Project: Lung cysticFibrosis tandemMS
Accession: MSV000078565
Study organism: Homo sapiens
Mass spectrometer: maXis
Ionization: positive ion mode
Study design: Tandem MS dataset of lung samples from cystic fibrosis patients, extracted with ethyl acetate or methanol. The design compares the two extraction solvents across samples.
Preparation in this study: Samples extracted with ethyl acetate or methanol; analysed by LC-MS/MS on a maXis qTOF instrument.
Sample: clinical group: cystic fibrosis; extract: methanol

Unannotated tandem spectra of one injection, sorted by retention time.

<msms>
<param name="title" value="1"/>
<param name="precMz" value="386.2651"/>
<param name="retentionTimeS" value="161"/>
<mz>158.119 177.119 383.761 335.180 115.079 156.895 384.196 186.157 384.320 265.132 351.913 384.764 317.808 141.089</mz>
<h>100 51 44 44 42 42 42 39 39 38 35 35 33 32</h>
</msms>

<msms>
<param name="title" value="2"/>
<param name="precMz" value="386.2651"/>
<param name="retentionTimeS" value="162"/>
<mz>158.117 384.191 383.230 370.836 247.993 378.267 197.998 98.098 283.944 320.876 340.225 384.269 363.039 321.204</mz>
<h>100 70 59 50 49 42 40 36 36 35 35 35 33 33</h>
</msms>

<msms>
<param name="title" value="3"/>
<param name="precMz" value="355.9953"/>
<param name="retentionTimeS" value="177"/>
<mz>333.082 279.031 160.976 277.034 139.113 161.976 316.873 136.907 123.115 279.281 331.164 331.211 276.902 315.755</mz>
<h>100 95 93 93 90 90 90 87 77 73 73 73 72 72</h>
</msms>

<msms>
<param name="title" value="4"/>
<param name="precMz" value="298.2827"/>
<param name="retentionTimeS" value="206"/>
<mz>280.264 281.265 191.061 247.057 127.044 212.947 195.181 107.083 283.184 234.903 275.249 282.264 193.151 257.255</mz>
<h>100 23 11 10 9 9 9 8 8 8 8 8 8 8</h>
</msms>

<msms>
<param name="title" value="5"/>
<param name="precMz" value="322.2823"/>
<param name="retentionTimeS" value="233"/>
<mz>227.089 276.151 219.096 248.247 286.740 156.889 209.080 288.958 299.905 199.909 226.286 231.191 208.939 292.203</mz>
<h>100 77 75 73 71 68 61 57 57 56 55 55 51 51</h>
</msms>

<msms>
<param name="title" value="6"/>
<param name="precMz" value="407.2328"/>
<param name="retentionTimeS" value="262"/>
<mz>347.198 348.195 381.376 339.217 386.236 383.956 400.894 381.264 335.122 328.836 224.107 345.863 377.992 383.208</mz>
<h>100 80 54 54 50 49 49 48 47 46 45 45 45 45</h>
</msms>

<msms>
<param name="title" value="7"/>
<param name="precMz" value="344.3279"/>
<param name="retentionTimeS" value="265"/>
<mz>300.289 282.277 301.293 270.280 265.264 326.303 254.287 282.063 334.398 301.102 281.222 138.136 217.119 328.205</mz>
<h>100 26 16 16 12 12 12 11 11 10 10 9 9 9</h>
</msms>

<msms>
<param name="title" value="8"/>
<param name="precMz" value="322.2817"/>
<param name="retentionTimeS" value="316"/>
<mz>282.083 305.287 171.118 150.956 198.180 152.947 208.946 186.950 247.242 257.886 201.993 273.144 277.180 164.875</mz>
<h>100 85 84 83 81 76 72 71 71 71 64 61 60 57</h>
</msms>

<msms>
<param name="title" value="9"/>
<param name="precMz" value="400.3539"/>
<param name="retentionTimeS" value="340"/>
<mz>305.833 152.073 351.991 283.261 352.988 398.329 379.774 255.197 265.844 341.238 373.257 349.837 237.216 274.902</mz>
<h>100 97 97 93 91 88 85 84 84 81 76 75 68 66</h>
</msms>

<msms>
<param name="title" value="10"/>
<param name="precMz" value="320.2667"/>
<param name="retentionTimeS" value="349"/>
<mz>299.007 297.066 280.845 263.165 247.104 258.849 314.011 208.945 130.037 202.896 318.245 193.082 274.233 309.108</mz>
<h>100 90 83 81 76 76 76 74 72 71 71 67 67 66</h>
</msms>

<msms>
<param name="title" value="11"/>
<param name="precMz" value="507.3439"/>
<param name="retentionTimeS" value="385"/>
<mz>232.084 113.062 462.854 487.291 465.338 436.835 379.029 504.317 285.031 334.998 465.846 294.971 158.957 404.779</mz>
<h>100 83 81 81 76 71 70 70 69 69 69 67 66 66</h>
</msms>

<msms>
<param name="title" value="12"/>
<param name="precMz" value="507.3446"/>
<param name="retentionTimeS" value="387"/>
<mz>243.123 348.863 470.064 225.103 184.106 234.186 398.976 440.163 430.219 441.901 497.746 196.930 381.182 416.235</mz>
<h>100 95 95 90 86 86 86 86 83 83 83 81 81 81</h>
</msms>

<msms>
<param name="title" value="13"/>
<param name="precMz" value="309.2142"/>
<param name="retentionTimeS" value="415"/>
<mz>135.048 212.062 152.011 183.016 277.038 296.679 221.153 307.266 111.040 160.969 113.988 210.934 291.011 202.853</mz>
<h>100 93 90 86 84 83 74 74 71 70 69 69 69 67</h>
</msms>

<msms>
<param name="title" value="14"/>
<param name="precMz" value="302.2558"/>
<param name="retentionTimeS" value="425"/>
<mz>262.859 193.968 285.855 153.940 249.112 175.104 166.088 113.064 177.113 112.121 211.206 283.167 299.736 275.034</mz>
<h>100 75 70 69 69 68 64 62 62 61 59 59 59 57</h>
</msms>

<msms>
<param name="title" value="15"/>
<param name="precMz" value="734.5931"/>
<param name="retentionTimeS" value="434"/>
<mz>184.074 144.826 713.102 334.976 186.075 185.027 211.099 185.074 714.627 452.351 475.437 683.994 730.456 234.966</mz>
<h>100 9 8 8 7 7 7 7 7 7 7 7 7 6</h>
</msms>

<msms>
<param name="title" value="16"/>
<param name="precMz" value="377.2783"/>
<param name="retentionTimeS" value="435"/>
<mz>287.235 269.225 375.252 161.094 310.218 203.146 151.115 189.166 346.107 133.102 145.101 288.252 203.176 197.120</mz>
<h>100 69 52 43 42 38 37 36 34 33 32 32 31 31</h>
</msms>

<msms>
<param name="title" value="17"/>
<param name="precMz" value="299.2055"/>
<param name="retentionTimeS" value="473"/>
<mz>220.216 238.227 237.230 252.863 283.188 130.996 140.117 126.095 172.181 276.094 117.986 182.164 265.245 137.135</mz>
<h>100 67 61 55 54 49 47 45 45 44 42 42 42 41</h>
</msms>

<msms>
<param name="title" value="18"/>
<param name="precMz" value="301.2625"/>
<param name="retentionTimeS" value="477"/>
<mz>282.279 299.193 283.283 161.121 299.060 200.993 235.225 232.114 140.079 135.116 298.914 299.115 181.156 185.024</mz>
<h>100 27 20 14 13 12 12 11 11 11 11 11 10 10</h>
</msms>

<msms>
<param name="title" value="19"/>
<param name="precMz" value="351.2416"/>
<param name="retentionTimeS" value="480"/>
<mz>349.185 149.136 210.036 245.106 329.168 186.225 227.043 195.066 348.978 175.099 338.152 195.039 313.205 291.690</mz>
<h>100 29 27 27 27 26 26 23 23 23 23 23 23 22</h>
</msms>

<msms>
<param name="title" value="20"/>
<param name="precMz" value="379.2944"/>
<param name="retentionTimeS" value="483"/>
<mz>245.159 311.192 265.844 376.318 259.932 150.090 172.046 233.113 160.118 321.212 358.154 376.772 377.076 344.296</mz>
<h>100 97 88 86 79 75 75 73 69 69 69 69 69 68</h>
</msms>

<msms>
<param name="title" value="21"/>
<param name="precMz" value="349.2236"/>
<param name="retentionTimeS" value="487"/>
<mz>154.113 171.136 239.227 222.152 305.250 103.110 287.241 314.275 328.985 131.076 321.215 238.185 306.243 260.217</mz>
<h>100 94 94 89 89 86 84 84 83 81 81 75 75 71</h>
</msms>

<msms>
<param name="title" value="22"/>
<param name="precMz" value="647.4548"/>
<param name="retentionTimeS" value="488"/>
<mz>343.195 361.202 344.198 362.205 345.201 327.224 309.196 225.201 194.054 363.259 109.101 343.150 343.387 384.222</mz>
<h>100 22 18 11 5 3 3 3 3 3 2 2 2 2</h>
</msms>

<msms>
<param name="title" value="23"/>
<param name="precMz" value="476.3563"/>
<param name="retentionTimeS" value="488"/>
<mz>343.195 305.253 344.195 361.205 107.084 345.211 185.129 306.254 283.181 147.080 324.722 343.155 175.152 161.094</mz>
<h>100 51 51 31 15 15 12 11 11 10 10 10 9 9</h>
</msms>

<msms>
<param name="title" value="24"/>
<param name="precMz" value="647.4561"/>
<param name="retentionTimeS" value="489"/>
<mz>343.194 344.199 361.204 362.203 363.209 327.220 367.224 302.066 232.142 209.210 211.258 175.018 343.044 269.072</mz>
<h>100 32 20 6 5 4 4 3 3 3 3 3 3 3</h>
</msms>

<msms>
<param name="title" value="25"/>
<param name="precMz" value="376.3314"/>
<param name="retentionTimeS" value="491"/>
<mz>97.857 258.107 240.053 265.248 199.097 287.114 339.290 243.909 266.104 288.924 293.184 339.100 243.937 308.895</mz>
<h>100 97 95 85 84 84 80 77 75 74 74 74 71 69</h>
</msms>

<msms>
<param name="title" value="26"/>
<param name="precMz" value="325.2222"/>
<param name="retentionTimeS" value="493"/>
<mz>186.839 322.082 167.144 212.144 323.129 155.110 280.119 304.130 95.090 277.173 264.235 201.933 208.181 300.995</mz>
<h>100 97 86 86 81 80 79 79 77 67 64 63 63 63</h>
</msms>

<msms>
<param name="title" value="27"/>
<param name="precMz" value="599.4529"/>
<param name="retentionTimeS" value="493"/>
<mz>337.203 319.195 320.198 338.210 596.390 462.187 355.212 292.224 356.219 341.201 263.088 478.130 323.185 319.029</mz>
<h>100 87 43 41 18 17 16 13 13 12 10 10 10 9</h>
</msms>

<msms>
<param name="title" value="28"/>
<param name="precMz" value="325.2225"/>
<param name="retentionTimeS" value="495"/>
<mz>157.019 105.068 113.107 264.235 235.854 252.838 239.246 136.126 175.149 252.224 103.974 201.002 147.155 323.258</mz>
<h>100 88 82 82 79 74 72 67 67 66 62 62 61 61</h>
</msms>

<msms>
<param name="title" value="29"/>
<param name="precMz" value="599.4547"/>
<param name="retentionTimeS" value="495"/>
<mz>337.203 319.193 338.207 320.199 355.219 236.093 188.141 197.025 319.267 225.112 334.172 416.247 131.074 295.122</mz>
<h>100 81 21 17 11 8 8 7 7 7 7 7 6 6</h>
</msms>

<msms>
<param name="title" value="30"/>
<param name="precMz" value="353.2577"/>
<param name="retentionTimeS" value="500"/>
<mz>235.065 269.856 179.145 196.960 313.285 285.889 321.179 254.216 350.358 133.097 251.293 125.130 351.338 351.193</mz>
<h>100 80 77 77 74 70 70 67 67 61 61 59 59 41</h>
</msms>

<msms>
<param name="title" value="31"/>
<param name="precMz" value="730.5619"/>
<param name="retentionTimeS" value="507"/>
<mz>184.073 728.456 727.456 104.948 124.999 684.181 343.200 626.656 660.780 585.516 639.999 441.312 661.911 186.073</mz>
<h>100 15 14 5 5 4 4 4 4 4 4 4 4 4</h>
</msms>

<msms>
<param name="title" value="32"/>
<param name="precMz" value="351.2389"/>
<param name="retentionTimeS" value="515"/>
<mz>349.179 348.993 304.255 296.723 288.252 114.970 203.168 299.234 317.273 212.060 237.182 305.269 211.018 297.210</mz>
<h>100 24 23 22 21 19 19 19 18 18 18 18 18 17</h>
</msms>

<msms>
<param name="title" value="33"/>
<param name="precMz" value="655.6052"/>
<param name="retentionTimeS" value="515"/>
<mz>339.286 351.230 352.231 340.296 393.082 345.212 653.386 525.176 585.030 338.111 296.227 349.202 507.788 199.785</mz>
<h>100 48 30 27 16 12 10 9 9 8 8 8 7 7</h>
</msms>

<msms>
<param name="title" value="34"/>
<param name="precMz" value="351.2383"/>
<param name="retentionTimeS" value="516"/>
<mz>349.184 331.309 340.218 243.102 234.168 257.229 270.287 313.278 207.026 319.051 349.306</mz>
<h>100 35 26 26 24 23 20 20 19 19 19</h>
</msms>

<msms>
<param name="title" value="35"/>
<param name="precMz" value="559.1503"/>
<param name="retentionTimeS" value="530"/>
<mz>301.210 302.212 223.067 373.102 556.420 208.031 225.051 149.042 299.079 414.333 312.000 349.178 532.597 227.045</mz>
<h>100 35 32 32 24 22 21 19 17 17 16 16 16 16</h>
</msms>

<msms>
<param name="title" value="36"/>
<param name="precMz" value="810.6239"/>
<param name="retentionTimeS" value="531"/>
<mz>184.072 185.077 808.573 339.287 607.350 741.103 361.282 775.667 369.198 574.353 660.740 146.981 559.169 724.323</mz>
<h>100 15 12 9 8 8 8 8 7 7 7 7 7 7</h>
</msms>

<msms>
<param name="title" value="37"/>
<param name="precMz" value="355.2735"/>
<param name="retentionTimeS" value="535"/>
<mz>353.261 185.162 336.292 261.866 326.938 140.171 173.065 299.192 313.140 283.174 288.919 347.067 168.921 333.289</mz>
<h>100 49 38 37 36 35 35 35 35 33 32 32 32 32</h>
</msms>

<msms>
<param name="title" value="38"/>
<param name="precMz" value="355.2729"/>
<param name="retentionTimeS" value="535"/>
<mz>349.119 332.306 353.289 216.190 118.913 216.167 252.923 151.108 297.224 295.282 105.071 333.307 304.193 239.095</mz>
<h>100 91 91 90 83 77 75 74 74 71 70 68 62 59</h>
</msms>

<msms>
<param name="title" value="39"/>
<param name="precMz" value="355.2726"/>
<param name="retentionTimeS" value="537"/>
<mz>353.266 203.222 353.158 320.278 280.115 143.069 332.302 311.189 220.934 353.194 265.131 316.256 100.932 331.300</mz>
<h>100 89 87 81 80 73 71 67 65 63 61 61 60 57</h>
</msms>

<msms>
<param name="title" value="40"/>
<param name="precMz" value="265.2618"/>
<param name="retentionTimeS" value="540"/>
<mz>247.240 95.085 121.104 149.136 102.987 263.167 101.954 135.121 153.132 242.868 181.161 108.086 163.148 263.127</mz>
<h>100 47 46 45 28 27 25 25 24 23 23 22 22 22</h>
</msms>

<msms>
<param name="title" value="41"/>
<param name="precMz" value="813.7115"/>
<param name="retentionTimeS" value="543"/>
<mz>184.073 185.077 811.603 148.832 439.283 810.591 142.109 439.892 265.271 98.984 479.218 141.126 809.511 146.985</mz>
<h>100 13 11 10 10 9 9 8 8 8 8 8 8 8</h>
</msms>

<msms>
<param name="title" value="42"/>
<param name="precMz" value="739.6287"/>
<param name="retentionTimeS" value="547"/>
<mz>381.297 382.301 184.073 383.299 736.574 735.563 378.295 185.075 557.948</mz>
<h>100 27 14 5 5 3 3 2 2</h>
</msms>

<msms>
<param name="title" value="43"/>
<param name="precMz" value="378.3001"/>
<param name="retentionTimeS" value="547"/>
<mz>341.311 341.248 184.078 359.314 243.278 284.202 121.108 171.058 223.113 376.304 239.163 375.316 242.206 153.056</mz>
<h>100 28 26 25 25 25 24 23 22 22 21 20 20 19</h>
</msms>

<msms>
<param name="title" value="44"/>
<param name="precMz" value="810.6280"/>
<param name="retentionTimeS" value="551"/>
<mz>184.075 146.983 808.577 455.277 455.311 807.568 119.941 163.911 441.308 186.078 108.079 373.249 484.782 751.511</mz>
<h>100 22 20 19 14 11 10 9 9 8 8 8 8 8</h>
</msms>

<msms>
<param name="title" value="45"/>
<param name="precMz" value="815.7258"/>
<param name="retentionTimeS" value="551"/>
<mz>184.072 813.683 185.076 146.980 455.306 812.618 458.950 301.195 813.013 264.270 457.274 524.369 455.278 200.954</mz>
<h>100 34 24 20 20 16 15 14 13 12 12 12 12 12</h>
</msms>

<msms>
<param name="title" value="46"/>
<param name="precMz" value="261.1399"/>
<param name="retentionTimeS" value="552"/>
<mz>208.136 217.145 259.079 144.900 218.152 98.875 201.134 212.900 115.876 109.101 197.092 208.103 245.116 245.998</mz>
<h>100 75 48 41 39 36 36 35 33 33 32 32 30 30</h>
</msms>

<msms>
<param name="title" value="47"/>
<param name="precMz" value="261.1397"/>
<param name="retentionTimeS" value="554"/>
<mz>208.141 217.145 131.006 243.098 219.133 226.149 173.020 167.018 111.118 187.996 213.011 221.056 259.111</mz>
<h>100 38 36 35 34 33 33 25 24 22 22 21 20</h>
</msms>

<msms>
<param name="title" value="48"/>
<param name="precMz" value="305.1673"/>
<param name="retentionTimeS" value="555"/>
<mz>213.080 235.292 261.223 152.082 99.109 303.139 170.128 227.899 303.169 303.104 234.893 275.037 287.249 294.019</mz>
<h>100 85 78 75 74 71 66 66 66 62 59 59 59 59</h>
</msms>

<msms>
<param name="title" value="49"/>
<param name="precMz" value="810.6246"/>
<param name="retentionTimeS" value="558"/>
<mz>184.074 808.577 455.293 807.581 806.564 603.530 339.294 385.240 794.592 625.513 185.073 676.873 531.156 149.141</mz>
<h>100 25 14 12 10 10 9 8 8 8 8 8 8 8</h>
</msms>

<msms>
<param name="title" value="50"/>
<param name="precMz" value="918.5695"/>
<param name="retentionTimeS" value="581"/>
<mz>146.985 782.569 790.002 453.948 325.063 550.257 363.175 226.948 824.518 327.226 705.430 679.999 223.946 354.886</mz>
<h>100 94 78 69 67 64 63 62 62 61 60 59 58 58</h>
</msms>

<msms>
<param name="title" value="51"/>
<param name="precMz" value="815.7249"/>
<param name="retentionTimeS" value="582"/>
<mz>184.072 813.684 185.073 146.982 455.318 457.281 737.392 265.964 430.903 269.967 812.603 419.240 183.986 359.258</mz>
<h>100 14 13 12 10 10 8 7 7 7 7 7 7 7</h>
</msms>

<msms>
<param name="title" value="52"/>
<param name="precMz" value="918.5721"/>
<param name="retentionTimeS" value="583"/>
<mz>600.497 789.982 550.247 146.971 316.978 677.976 577.518 565.949 470.336 256.189 362.921 498.283 555.768 551.508</mz>
<h>100 72 67 66 65 62 61 60 58 57 56 53 52 49</h>
</msms>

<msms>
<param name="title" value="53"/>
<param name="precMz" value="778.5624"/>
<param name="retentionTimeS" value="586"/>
<mz>184.074 146.982 185.077 577.512 467.247 596.455 603.538 367.312 125.000 107.908 483.403 439.057 135.115 240.256</mz>
<h>100 40 36 31 28 27 26 20 18 18 18 16 15 15</h>
</msms>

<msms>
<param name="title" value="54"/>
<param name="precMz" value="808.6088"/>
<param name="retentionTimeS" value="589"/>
<mz>184.073 146.982 603.527 805.555 804.544 806.559 523.190 137.060 408.788 279.194 367.041 124.998 146.930 265.144</mz>
<h>100 31 24 19 17 15 12 12 12 11 11 11 11 11</h>
</msms>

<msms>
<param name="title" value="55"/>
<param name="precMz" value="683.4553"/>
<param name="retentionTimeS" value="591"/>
<mz>399.764 422.068 329.236 665.320 136.117 478.349 619.531 186.089 635.057 400.771 321.215 321.137 617.543 153.100</mz>
<h>100 64 60 60 53 53 53 52 52 50 50 49 48 47</h>
</msms>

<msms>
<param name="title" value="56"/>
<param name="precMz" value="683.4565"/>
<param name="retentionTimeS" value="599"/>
<mz>681.376 558.327 618.510 619.535 257.075 473.322 555.618 617.509 620.521 481.944 554.877 444.909 615.496 292.234</mz>
<h>100 85 79 79 76 76 74 72 71 62 60 59 58 55</h>
</msms>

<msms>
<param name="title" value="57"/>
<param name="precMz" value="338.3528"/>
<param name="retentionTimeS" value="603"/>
<mz>321.317 303.304 149.132 95.085 254.246 212.201 97.068 334.190 123.114 121.104 211.229 172.158 237.216 241.238</mz>
<h>100 46 42 30 25 21 19 19 19 18 18 17 17 17</h>
</msms>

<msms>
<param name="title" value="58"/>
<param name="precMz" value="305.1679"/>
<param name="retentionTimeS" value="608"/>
<mz>206.173 286.858 303.106 184.799 303.146 246.922 258.766 301.123 264.154 301.161</mz>
<h>100 81 80 76 74 57 55 54 49 49</h>
</msms>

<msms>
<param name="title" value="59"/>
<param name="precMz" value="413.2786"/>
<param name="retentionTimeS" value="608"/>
<mz>135.141 260.827 346.067 410.282 301.141 308.986 354.032 367.308 139.007 227.965 291.072 245.056 385.182 130.976</mz>
<h>100 93 90 90 85 80 80 80 77 75 75 74 74 72</h>
</msms>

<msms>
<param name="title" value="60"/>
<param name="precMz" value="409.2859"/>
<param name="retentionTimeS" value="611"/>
<mz>407.198 295.191 301.146 143.002 247.911 303.087 369.274 373.326 137.989 311.189 184.073 407.345 297.279 371.154</mz>
<h>100 52 52 45 42 42 39 38 38 37 35 35 35 35</h>
</msms>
